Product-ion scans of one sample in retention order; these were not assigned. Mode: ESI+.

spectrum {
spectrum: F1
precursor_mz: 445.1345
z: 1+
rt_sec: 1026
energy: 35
# Ion m/z	height
147.1296	20.92
195.1049	8.09
251.2003	100.00
308.8485	80.81
315.3832	8.69
316.2087	12.23
341.1862	15.87
385.3512	14.09
398.9532	10.32
401.2404	12.01
427.0422	15.50
429.2071	71.73
433.8731	9.56
436.7945	11.91
}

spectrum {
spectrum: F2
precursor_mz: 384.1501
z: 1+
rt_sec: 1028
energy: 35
# Ion m/z	height
231.0426	2.06
249.0422	1.24
330.0644	1.13
330.8600	1.48
347.7074	1.22
348.3611	4.74
349.0171	29.30
366.3148	31.91
366.9254	100.00
}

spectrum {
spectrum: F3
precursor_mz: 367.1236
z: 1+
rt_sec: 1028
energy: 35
# Ion m/z	height
119.1029	1.20
231.1712	14.79
238.0716	1.73
247.7659	1.92
248.9779	12.54
265.1560	1.29
319.2358	1.71
321.1374	1.46
322.9919	1.12
331.1437	3.45
348.1139	9.71
348.8654	100.00
351.1681	1.14
357.6793	1.43
}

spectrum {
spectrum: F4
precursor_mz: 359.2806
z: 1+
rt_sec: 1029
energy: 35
# Ion m/z	height
114.1395	100.00
216.2323	2.44
244.2621	24.12
261.0546	1.62
272.3229	2.95
286.3449	7.25
300.1958	32.25
302.2495	1.97
314.2624	44.73
341.1460	3.57
}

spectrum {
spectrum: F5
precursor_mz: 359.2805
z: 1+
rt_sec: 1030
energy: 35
# Ion m/z	height
114.1359	100.00
216.1717	1.82
244.2036	25.07
245.2236	3.12
261.2988	1.62
272.3362	3.05
286.3389	7.32
300.2722	25.24
301.2000	4.44
314.2251	39.67
315.3448	9.58
330.0814	1.50
340.0304	3.01
341.1095	3.63
}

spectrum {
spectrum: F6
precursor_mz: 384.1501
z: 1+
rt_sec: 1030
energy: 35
# Ion m/z	height
231.0395	1.81
248.8973	1.52
330.6543	2.56
348.3631	4.87
348.9905	26.46
366.3823	34.20
366.9905	100.00
}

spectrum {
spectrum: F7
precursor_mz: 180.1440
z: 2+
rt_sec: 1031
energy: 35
# Ion m/z	height
58.1048	1.07
72.0598	5.38
114.0961	100.00
115.1654	6.19
120.0722	9.23
216.2317	1.09
218.2279	32.37
219.3193	4.15
246.2199	46.39
247.2509	5.61
286.3182	1.82
314.3513	2.33
}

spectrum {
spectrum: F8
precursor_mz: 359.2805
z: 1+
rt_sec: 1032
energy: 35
# Ion m/z	height
114.1559	100.00
181.0678	2.01
216.2209	1.87
244.1868	23.34
245.3079	3.92
286.2722	6.81
300.2756	20.68
301.1803	4.54
314.3027	37.16
315.3784	7.01
340.0564	2.87
341.1320	2.75
342.3301	2.22
343.1046	2.79
}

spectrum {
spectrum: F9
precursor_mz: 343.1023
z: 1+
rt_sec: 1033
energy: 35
# Ion m/z	height
163.0803	38.45
181.0761	100.00
325.1627	2.14
}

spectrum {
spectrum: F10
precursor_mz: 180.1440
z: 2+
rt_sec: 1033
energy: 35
# Ion m/z	height
59.0748	1.21
72.1130	5.52
114.1095	100.00
115.2008	5.67
120.0681	9.00
216.1120	1.12
218.2485	29.15
219.2784	3.07
246.2070	47.97
247.2356	4.32
286.1950	1.95
314.3661	1.80
}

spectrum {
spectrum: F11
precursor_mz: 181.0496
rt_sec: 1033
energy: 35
# Ion m/z	height
114.1371	13.42
140.0725	5.39
163.0802	100.00
}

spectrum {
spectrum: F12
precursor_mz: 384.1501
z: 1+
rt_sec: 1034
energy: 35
# Ion m/z	height
231.0328	1.22
249.0556	1.83
330.9026	1.39
349.2365	8.08
354.1593	1.06
361.9889	1.54
366.7580	100.00
369.1231	1.43
375.0808	1.14
}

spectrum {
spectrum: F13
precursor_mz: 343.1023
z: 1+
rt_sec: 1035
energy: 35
# Ion m/z	height
163.0652	36.40
181.0359	100.00
324.9999	1.96
}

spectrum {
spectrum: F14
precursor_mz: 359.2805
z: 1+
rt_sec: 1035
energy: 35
# Ion m/z	height
114.1237	100.00
244.2147	39.79
261.2441	1.17
286.2334	8.05
288.2406	1.32
297.2210	1.22
300.2120	63.92
300.9314	1.20
302.2603	2.88
314.3080	40.55
335.3148	1.12
341.0454	8.90
343.3880	1.40
349.7933	3.75
}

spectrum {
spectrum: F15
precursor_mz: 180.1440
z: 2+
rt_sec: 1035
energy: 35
# Ion m/z	height
59.0801	2.40
72.0773	5.40
114.1016	100.00
115.1828	6.37
120.0961	10.68
138.9521	2.50
162.1360	2.45
163.1936	2.77
216.2040	3.58
218.2110	32.01
219.2486	5.40
246.2016	40.99
247.1552	5.85
286.2412	5.91
}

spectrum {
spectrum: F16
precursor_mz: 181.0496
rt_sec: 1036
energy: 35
# Ion m/z	height
114.1010	8.05
139.0915	1.06
140.0459	13.04
163.0914	100.00
}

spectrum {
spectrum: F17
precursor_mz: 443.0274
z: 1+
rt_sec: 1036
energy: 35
# Ion m/z	height
397.0321	100.00
399.1388	1.19
402.0327	2.07
412.9407	1.00
424.4023	1.49
434.0055	1.11
}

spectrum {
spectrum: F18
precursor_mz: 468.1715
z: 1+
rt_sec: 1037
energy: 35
# Ion m/z	height
184.1083	2.40
202.1158	5.67
220.1093	100.00
221.1956	1.44
449.9967	2.83
}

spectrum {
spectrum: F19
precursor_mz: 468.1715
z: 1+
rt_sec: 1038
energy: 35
# Ion m/z	height
184.1397	4.53
185.1254	3.38
202.2046	8.48
203.2494	7.65
220.1508	100.00
221.1470	94.38
450.4972	1.14
451.2159	11.49
}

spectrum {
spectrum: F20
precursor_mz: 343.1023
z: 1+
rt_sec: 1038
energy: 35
# Ion m/z	height
163.1349	39.94
181.1611	100.00
213.1132	4.66
227.1140	1.00
259.1973	1.12
264.9177	1.05
283.3117	6.71
297.0002	3.66
301.8759	4.44
307.3386	1.15
325.1456	18.15
326.1329	1.34
327.0182	3.01
333.7471	1.39
}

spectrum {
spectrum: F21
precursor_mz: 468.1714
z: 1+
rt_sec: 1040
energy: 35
# Ion m/z	height
184.1082	2.90
202.1835	6.92
220.1153	100.00
450.0399	4.67
}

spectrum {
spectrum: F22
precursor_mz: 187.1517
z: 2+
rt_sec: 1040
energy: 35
# Ion m/z	height
58.0285	16.10
59.0510	20.34
60.1519	14.99
157.8101	10.36
201.2151	3.56
216.1708	14.01
218.2932	2.94
244.2157	5.60
286.1985	100.00
287.2427	20.79
300.3038	6.87
314.2817	36.99
315.2731	13.05
316.2993	4.71
}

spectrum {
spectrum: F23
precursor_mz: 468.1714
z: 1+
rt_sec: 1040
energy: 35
# Ion m/z	height
184.1331	3.30
185.1817	4.66
202.1735	7.59
203.1851	7.39
220.1730	100.00
221.1216	97.80
423.1493	1.19
451.0772	15.36
453.0529	1.00
}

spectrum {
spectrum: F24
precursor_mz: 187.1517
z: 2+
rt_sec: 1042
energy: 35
# Ion m/z	height
58.0423	20.01
59.0929	20.35
60.0636	15.89
157.6198	8.26
201.2085	2.51
216.1772	14.92
218.3392	2.89
244.1995	3.68
286.2300	100.00
287.2036	21.62
300.3073	8.00
314.2325	41.41
315.3477	14.50
316.3773	5.47
}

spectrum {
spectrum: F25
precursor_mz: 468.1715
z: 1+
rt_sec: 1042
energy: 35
# Ion m/z	height
184.1731	3.05
202.1507	7.67
220.0989	100.00
450.0175	5.24
}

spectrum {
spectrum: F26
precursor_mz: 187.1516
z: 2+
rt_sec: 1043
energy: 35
# Ion m/z	height
58.0871	15.36
59.1187	17.99
60.0579	13.10
157.6413	7.78
201.2459	5.16
216.2605	16.50
217.4627	2.72
244.2444	4.78
286.1880	100.00
287.3179	17.09
300.2995	9.33
314.2386	41.31
315.4095	13.62
316.2830	6.21
}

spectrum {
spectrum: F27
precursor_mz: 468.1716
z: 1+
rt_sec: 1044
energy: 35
# Ion m/z	height
184.2136	2.66
202.1246	6.85
220.0975	100.00
449.9883	6.32
}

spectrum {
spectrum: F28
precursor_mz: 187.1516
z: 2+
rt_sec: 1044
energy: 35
# Ion m/z	height
58.0717	20.84
59.0635	24.60
60.0453	16.47
120.0885	6.82
158.1778	15.89
216.2268	7.48
217.2262	11.24
286.3018	35.86
287.2641	100.00
288.3126	10.95
301.3530	8.80
314.2185	6.45
315.2995	51.51
316.3205	14.48
}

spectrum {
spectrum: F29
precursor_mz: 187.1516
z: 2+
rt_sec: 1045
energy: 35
# Ion m/z	height
58.0788	17.68
59.0853	21.50
60.0813	14.69
129.6783	3.32
157.7941	11.78
216.1929	14.59
218.2442	3.35
244.2633	4.33
286.2506	100.00
287.3466	19.52
300.3836	7.65
314.2945	33.86
315.3518	15.27
316.3471	5.40
}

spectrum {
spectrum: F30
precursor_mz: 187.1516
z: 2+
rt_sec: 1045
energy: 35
# Ion m/z	height
58.1143	19.69
59.0663	20.68
60.0595	14.25
120.1167	7.39
158.1242	12.65
216.1806	7.31
217.2170	9.40
286.2085	26.95
287.2352	100.00
288.2538	12.81
301.2575	9.47
314.4783	11.18
315.2898	43.02
316.2952	12.47
}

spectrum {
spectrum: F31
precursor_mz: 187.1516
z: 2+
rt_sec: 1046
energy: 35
# Ion m/z	height
58.0515	19.95
59.0886	20.95
60.1198	14.26
129.5597	2.92
157.6587	8.30
216.2481	12.71
244.2285	5.44
286.2204	100.00
287.2712	19.25
300.2641	8.64
302.3587	3.39
314.3085	41.75
315.2381	12.43
316.3558	6.77
}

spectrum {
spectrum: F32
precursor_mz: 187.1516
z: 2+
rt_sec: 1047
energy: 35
# Ion m/z	height
58.0753	18.33
59.0354	20.80
60.0558	18.82
120.1341	5.82
158.1171	11.08
216.1776	5.69
217.2872	12.22
286.2274	29.96
287.2605	100.00
288.2893	9.09
301.2681	7.61
314.5042	8.53
315.2903	35.74
316.2273	10.74
}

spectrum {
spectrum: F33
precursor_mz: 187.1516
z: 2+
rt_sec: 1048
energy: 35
# Ion m/z	height
58.0455	20.81
59.0597	22.77
60.0178	15.91
146.0709	5.17
157.7087	10.91
216.1841	13.20
218.2587	2.53
244.2636	7.85
286.2296	100.00
287.3202	20.58
300.2934	9.02
314.2930	42.09
315.2842	10.24
316.2819	5.57
}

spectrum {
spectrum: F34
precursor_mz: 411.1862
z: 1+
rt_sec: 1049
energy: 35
# Ion m/z	height
163.0866	12.29
252.9906	2.04
322.8203	1.55
331.1152	4.42
349.1826	2.37
365.3002	5.68
366.0951	3.61
369.4445	1.52
375.0478	31.59
392.4513	21.30
393.0699	100.00
394.0611	3.58
402.0582	3.38
402.7449	3.00
}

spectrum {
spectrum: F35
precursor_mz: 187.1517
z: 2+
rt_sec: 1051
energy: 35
# Ion m/z	height
58.0867	18.20
59.0820	22.11
60.0486	14.71
144.1327	4.77
146.1025	46.39
157.6502	7.16
216.1776	16.08
272.2279	12.24
286.2430	100.00
287.2195	21.26
300.3445	7.79
314.2370	37.99
315.2698	12.60
316.3440	5.90
}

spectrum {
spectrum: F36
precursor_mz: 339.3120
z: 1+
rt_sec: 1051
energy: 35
# Ion m/z	height
182.2049	1.50
210.2415	46.51
252.3078	10.70
280.3189	100.00
321.2063	2.66
323.0741	1.48
324.3057	1.83
}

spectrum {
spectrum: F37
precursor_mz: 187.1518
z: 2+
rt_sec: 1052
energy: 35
# Ion m/z	height
58.0276	9.56
59.0888	10.18
60.1471	4.90
144.1180	9.83
146.0815	100.00
157.6157	3.12
170.0377	2.82
216.1617	4.41
272.2170	36.60
273.3310	6.40
286.2337	27.29
287.2936	5.34
314.2158	10.03
315.2878	4.07
}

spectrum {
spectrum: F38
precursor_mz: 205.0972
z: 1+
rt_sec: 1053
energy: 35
# Ion m/z	height
188.1177	100.00
}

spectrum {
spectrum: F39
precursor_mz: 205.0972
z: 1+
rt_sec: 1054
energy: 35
# Ion m/z	height
188.1012	100.00
}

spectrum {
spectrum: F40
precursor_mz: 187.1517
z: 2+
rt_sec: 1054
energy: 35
# Ion m/z	height
58.0577	6.03
59.0206	5.87
60.0763	1.24
144.1575	10.33
146.0979	100.00
170.1706	3.23
216.2071	2.17
272.2833	39.43
273.2640	7.19
286.2606	5.50
302.3318	1.28
314.3699	2.78
}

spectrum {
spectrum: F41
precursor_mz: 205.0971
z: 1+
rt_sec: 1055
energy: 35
# Ion m/z	height
188.1377	100.00
}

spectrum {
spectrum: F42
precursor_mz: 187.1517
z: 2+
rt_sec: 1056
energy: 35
# Ion m/z	height
58.0976	7.21
59.0168	8.53
60.1087	1.16
144.1527	11.47
146.0650	100.00
170.1888	2.95
216.2852	2.21
272.2040	53.08
273.2599	9.78
286.2756	2.94
302.3798	1.64
314.3210	1.95
}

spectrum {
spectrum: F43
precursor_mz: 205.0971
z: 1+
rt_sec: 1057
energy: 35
# Ion m/z	height
188.1413	100.00
}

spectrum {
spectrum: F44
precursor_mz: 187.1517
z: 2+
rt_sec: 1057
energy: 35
# Ion m/z	height
58.0528	9.64
59.0414	10.73
144.1815	10.37
146.0588	100.00
170.1099	3.18
216.1573	2.80
272.2211	72.17
273.1831	14.78
274.2324	1.23
286.2853	1.75
302.2744	1.61
314.3406	1.96
316.3502	1.70
}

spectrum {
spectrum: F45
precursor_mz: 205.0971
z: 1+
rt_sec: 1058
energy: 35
# Ion m/z	height
188.1148	100.00
}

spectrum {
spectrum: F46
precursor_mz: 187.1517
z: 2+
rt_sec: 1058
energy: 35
# Ion m/z	height
58.0396	14.27
59.1142	13.57
60.1526	1.52
144.1713	11.22
146.0660	100.00
170.1825	2.77
216.2255	2.87
272.2418	99.90
273.1901	19.12
274.2440	1.31
286.2110	2.68
302.2486	2.40
314.3596	1.99
316.3154	1.09
}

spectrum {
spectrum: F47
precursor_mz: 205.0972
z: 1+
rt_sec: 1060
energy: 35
# Ion m/z	height
188.1360	100.00
}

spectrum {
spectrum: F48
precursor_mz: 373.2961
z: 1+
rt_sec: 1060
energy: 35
# Ion m/z	height
244.2234	1.10
287.2961	2.95
315.3268	100.00
}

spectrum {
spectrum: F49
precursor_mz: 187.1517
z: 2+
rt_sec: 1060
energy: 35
# Ion m/z	height
58.0339	15.10
59.0841	13.29
60.1167	1.51
144.1500	8.06
146.1458	80.22
170.1430	2.53
216.2331	3.47
272.2025	100.00
273.2523	20.34
286.3455	2.22
302.2783	2.93
314.2161	2.80
315.2509	1.79
316.4160	1.78
}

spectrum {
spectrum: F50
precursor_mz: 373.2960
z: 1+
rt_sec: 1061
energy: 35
# Ion m/z	height
244.2479	2.01
314.2766	100.00
315.2664	19.65
}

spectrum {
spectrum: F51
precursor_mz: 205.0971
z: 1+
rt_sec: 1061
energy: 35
# Ion m/z	height
188.1108	100.00
}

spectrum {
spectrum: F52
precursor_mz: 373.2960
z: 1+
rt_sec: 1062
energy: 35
# Ion m/z	height
244.2132	1.50
245.2305	1.55
286.2508	1.19
287.3478	3.08
314.2856	27.66
315.2692	100.00
}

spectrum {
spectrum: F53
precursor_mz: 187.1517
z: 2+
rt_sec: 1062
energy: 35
# Ion m/z	height
58.0647	13.85
59.0717	16.42
60.1205	2.09
144.1850	9.57
146.1809	85.35
170.1456	2.67
216.2669	3.78
272.2699	100.00
273.2758	18.09
274.3500	1.94
286.2423	2.98
302.2714	3.27
314.2520	2.74
316.2842	2.68
}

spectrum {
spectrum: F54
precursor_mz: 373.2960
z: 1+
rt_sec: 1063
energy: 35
# Ion m/z	height
244.2595	3.16
286.2908	3.75
314.3040	100.00
315.3102	19.25
}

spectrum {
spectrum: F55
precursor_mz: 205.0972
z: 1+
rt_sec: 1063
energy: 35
# Ion m/z	height
188.1074	100.00
}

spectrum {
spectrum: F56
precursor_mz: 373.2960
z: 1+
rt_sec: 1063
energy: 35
# Ion m/z	height
244.2423	2.05
245.3066	2.24
286.3285	1.04
287.3192	3.74
314.2611	21.34
315.2872	100.00
}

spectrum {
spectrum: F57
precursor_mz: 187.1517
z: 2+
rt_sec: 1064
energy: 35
# Ion m/z	height
58.0345	14.28
59.0745	14.37
60.0984	2.11
144.1596	9.62
146.0822	92.24
170.1142	4.03
216.2149	3.75
272.2151	100.00
273.2421	18.13
274.2864	1.78
286.2181	3.54
302.2400	2.37
314.3357	3.60
316.3314	1.38
}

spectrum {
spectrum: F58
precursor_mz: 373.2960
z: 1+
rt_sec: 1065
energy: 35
# Ion m/z	height
244.2177	4.54
286.2515	2.97
287.1813	1.01
314.2756	100.00
315.3650	18.18
}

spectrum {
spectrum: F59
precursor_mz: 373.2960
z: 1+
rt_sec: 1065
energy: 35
# Ion m/z	height
244.2444	2.55
245.2078	3.74
286.2702	1.46
287.2735	3.46
314.3033	44.14
315.2901	100.00
}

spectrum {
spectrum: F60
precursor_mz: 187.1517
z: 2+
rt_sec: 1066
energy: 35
# Ion m/z	height
58.0751	13.18
59.0732	15.39
60.0424	2.50
115.0274	2.08
144.0518	9.74
146.0925	100.00
170.0530	2.91
216.2397	4.03
272.2048	96.92
273.2994	16.59
286.2319	6.68
302.1992	3.03
314.2148	4.35
316.3156	1.73
}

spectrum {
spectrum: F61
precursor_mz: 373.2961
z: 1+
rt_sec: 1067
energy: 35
# Ion m/z	height
244.2104	6.30
286.2820	3.87
314.2847	100.00
315.3260	16.80
}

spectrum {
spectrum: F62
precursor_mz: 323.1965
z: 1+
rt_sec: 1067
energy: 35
# Ion m/z	height
119.0278	4.97
136.0795	97.27
144.0997	2.40
162.1945	76.32
165.1087	23.63
182.1689	55.08
208.1692	79.39
218.2020	34.38
222.2508	2.51
236.1082	100.00
257.2630	5.42
264.1960	16.65
277.0870	14.26
305.1732	5.41
}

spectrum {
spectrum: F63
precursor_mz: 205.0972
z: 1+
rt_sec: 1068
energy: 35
# Ion m/z	height
188.1341	100.00
189.8852	2.66
}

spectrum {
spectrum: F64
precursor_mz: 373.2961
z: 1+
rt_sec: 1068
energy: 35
# Ion m/z	height
244.2625	3.32
245.2778	5.55
287.2571	3.99
315.3240	100.00
364.7225	1.39
}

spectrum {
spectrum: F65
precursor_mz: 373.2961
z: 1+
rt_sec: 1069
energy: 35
# Ion m/z	height
244.2231	7.99
245.2728	1.62
286.2929	3.89
302.2617	1.76
314.2687	100.00
315.2527	19.70
362.8164	3.74
363.6805	1.42
}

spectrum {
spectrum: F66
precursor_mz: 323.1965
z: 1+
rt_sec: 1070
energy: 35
# Ion m/z	height
119.0831	3.59
136.0668	100.00
159.1586	14.88
162.0243	68.55
165.0220	23.67
180.0892	6.29
182.0820	49.17
208.1096	78.27
218.2275	34.89
236.1087	99.12
257.3014	3.49
264.1290	6.25
277.2245	17.22
305.2391	5.35
}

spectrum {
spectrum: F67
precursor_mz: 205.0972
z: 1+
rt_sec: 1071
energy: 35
# Ion m/z	height
164.1166	1.73
187.0789	1.26
188.0990	100.00
189.9967	4.13
}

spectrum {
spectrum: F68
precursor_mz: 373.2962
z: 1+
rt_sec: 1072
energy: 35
# Ion m/z	height
244.2141	11.15
245.2543	1.56
286.3087	4.14
311.3819	2.18
314.2740	100.00
315.2290	20.26
349.8248	2.45
350.8450	1.95
362.8279	4.62
364.2998	1.28
}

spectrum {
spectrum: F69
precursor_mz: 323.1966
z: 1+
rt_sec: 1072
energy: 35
# Ion m/z	height
136.0599	90.87
147.1323	7.38
159.1888	15.08
162.1554	71.29
165.0112	20.46
182.1596	61.08
208.0914	68.90
218.2365	26.83
236.1232	100.00
257.2805	6.78
264.1824	11.88
277.2642	17.33
281.9420	7.54
305.1890	14.14
}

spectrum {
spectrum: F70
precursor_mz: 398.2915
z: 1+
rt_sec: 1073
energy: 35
# Ion m/z	height
255.2480	1.23
267.2345	2.55
283.2900	49.90
311.2341	25.17
339.3145	100.00
}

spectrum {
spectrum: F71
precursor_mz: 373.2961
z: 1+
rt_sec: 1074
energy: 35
# Ion m/z	height
244.2339	12.37
245.2605	2.43
286.3133	4.55
302.2558	1.07
311.3807	2.06
314.2648	100.00
315.2683	19.63
350.6733	5.49
356.1471	1.21
362.6545	2.17
}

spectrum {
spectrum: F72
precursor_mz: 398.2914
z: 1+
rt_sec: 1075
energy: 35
# Ion m/z	height
210.1430	1.83
267.1196	1.80
283.1779	48.68
311.2223	21.46
339.2580	100.00
352.0590	3.43
357.0595	1.40
379.7429	1.21
380.7664	1.16
383.1051	1.47
388.8423	2.10
389.7532	2.44
}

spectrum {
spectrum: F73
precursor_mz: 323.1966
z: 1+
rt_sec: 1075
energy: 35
# Ion m/z	height
136.1768	93.99
159.2066	18.38
162.0618	62.94
182.1651	68.07
208.1296	91.85
218.2145	34.74
236.2500	100.00
257.2214	17.59
264.1949	21.07
277.1330	49.05
279.2158	19.82
282.1020	48.90
305.1171	60.64
314.7885	17.77
}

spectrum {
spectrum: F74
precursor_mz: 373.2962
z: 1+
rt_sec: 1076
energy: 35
# Ion m/z	height
244.2116	14.66
286.2748	4.82
311.2918	1.68
314.2730	100.00
315.2682	19.60
349.8181	3.68
350.8645	2.26
356.1060	1.76
362.8421	3.02
}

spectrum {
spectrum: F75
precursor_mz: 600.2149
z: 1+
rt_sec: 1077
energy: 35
# Ion m/z	height
220.2554	2.75
382.3011	1.03
424.2673	13.40
468.1695	100.00
514.1538	1.19
556.2184	8.54
}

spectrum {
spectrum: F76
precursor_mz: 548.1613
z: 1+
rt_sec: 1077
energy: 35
# Ion m/z	height
231.2399	2.34
282.8683	5.07
395.0153	100.00
411.7119	1.36
412.7263	2.83
512.2379	10.99
512.9461	60.06
530.1684	24.99
530.8976	98.44
}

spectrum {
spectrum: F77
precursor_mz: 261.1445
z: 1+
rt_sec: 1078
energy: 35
# Ion m/z	height
86.0811	32.89
132.1066	100.00
149.0293	1.71
187.2200	1.22
198.1351	3.93
215.0065	3.09
220.0742	9.04
225.2072	2.35
243.1518	16.75
244.2677	31.69
246.0268	19.82
251.9326	1.25
}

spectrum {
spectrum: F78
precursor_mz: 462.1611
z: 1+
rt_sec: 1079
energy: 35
# Ion m/z	height
147.1032	100.00
148.1566	4.94
265.1931	1.27
281.9803	11.83
282.7677	80.71
283.8105	3.44
309.1836	1.02
379.6915	1.16
442.1966	2.60
443.2332	1.94
444.2813	4.75
445.0598	2.20
451.7108	1.36
}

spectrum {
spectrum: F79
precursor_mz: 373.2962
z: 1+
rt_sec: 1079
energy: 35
# Ion m/z	height
244.1791	13.65
286.2626	5.26
314.2947	100.00
350.9389	1.56
363.7062	1.21
}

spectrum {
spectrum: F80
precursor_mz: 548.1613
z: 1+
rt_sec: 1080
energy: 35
# Ion m/z	height
265.1363	2.03
282.0824	2.96
282.8451	5.36
394.9197	81.05
412.4486	6.10
459.0436	1.74
482.3947	1.75
504.3557	2.90
510.5873	1.76
512.1147	14.42
513.0508	69.48
530.1729	27.95
530.8161	100.00
539.4077	2.26
}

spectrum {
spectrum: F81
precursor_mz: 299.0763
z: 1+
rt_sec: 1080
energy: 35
# Ion m/z	height
163.0814	100.00
257.8268	2.99
281.0704	8.05
283.0674	1.80
}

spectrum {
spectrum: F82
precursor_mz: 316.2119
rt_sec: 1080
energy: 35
# Ion m/z	height
159.1194	4.39
176.0952	11.65
216.1684	100.00
260.2943	4.53
298.1863	1.87
299.1034	2.37
}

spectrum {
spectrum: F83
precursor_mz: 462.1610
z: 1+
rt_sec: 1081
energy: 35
# Ion m/z	height
147.1205	100.00
148.1626	4.33
265.1712	1.43
281.0176	1.90
283.8703	4.04
443.4118	1.49
444.4070	2.16
}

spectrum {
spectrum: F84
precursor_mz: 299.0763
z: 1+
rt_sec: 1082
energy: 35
# Ion m/z	height
163.0703	100.00
257.8820	1.25
281.0932	7.12
283.1692	1.80
}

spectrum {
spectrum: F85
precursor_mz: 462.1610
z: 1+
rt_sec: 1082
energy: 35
# Ion m/z	height
147.0920	100.00
148.0591	73.83
266.3197	1.30
282.0771	13.39
282.8593	44.97
283.8348	88.82
334.1129	2.11
363.0114	1.17
366.7990	1.23
400.3380	1.59
445.1986	2.60
454.1870	2.08
}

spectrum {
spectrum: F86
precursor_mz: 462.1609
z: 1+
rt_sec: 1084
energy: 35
# Ion m/z	height
147.0554	100.00
148.1515	3.33
265.0034	1.17
282.0714	17.26
282.7696	73.05
283.8490	2.99
442.1433	1.57
}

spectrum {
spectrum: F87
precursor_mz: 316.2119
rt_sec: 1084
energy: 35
# Ion m/z	height
159.1762	3.96
176.1636	11.15
216.1484	100.00
260.1503	3.89
298.1451	1.32
298.9720	1.62
}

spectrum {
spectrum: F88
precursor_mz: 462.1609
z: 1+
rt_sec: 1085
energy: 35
# Ion m/z	height
147.0220	100.00
148.0632	81.45
249.1704	1.22
266.1396	3.27
281.0935	2.04
282.0679	7.89
282.7608	55.03
283.8055	76.71
316.1550	1.25
334.1846	2.94
445.1789	5.00
}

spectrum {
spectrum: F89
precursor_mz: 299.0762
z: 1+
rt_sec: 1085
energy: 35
# Ion m/z	height
163.0923	100.00
253.1517	1.58
257.8622	5.41
281.1548	8.38
283.0784	1.88
}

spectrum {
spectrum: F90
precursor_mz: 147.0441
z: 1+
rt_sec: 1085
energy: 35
# Ion m/z	height
91.1036	3.13
105.0521	3.32
106.0719	7.09
119.0975	100.00
129.1623	3.40
130.0327	1.95
}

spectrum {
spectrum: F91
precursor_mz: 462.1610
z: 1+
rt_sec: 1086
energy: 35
# Ion m/z	height
147.0706	100.00
148.1401	3.63
265.2124	1.91
282.0345	19.93
282.7716	71.88
283.8066	3.43
442.1815	2.51
443.1601	1.81
444.0722	3.16
444.7047	3.38
}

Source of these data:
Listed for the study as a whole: Physcomitrium patens, blank sample
Instrument: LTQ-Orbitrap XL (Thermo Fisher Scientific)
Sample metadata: tissue: gametophore; strain: Gransden; treatment: 34S treatment; organism: Physcomitrium patens
Study: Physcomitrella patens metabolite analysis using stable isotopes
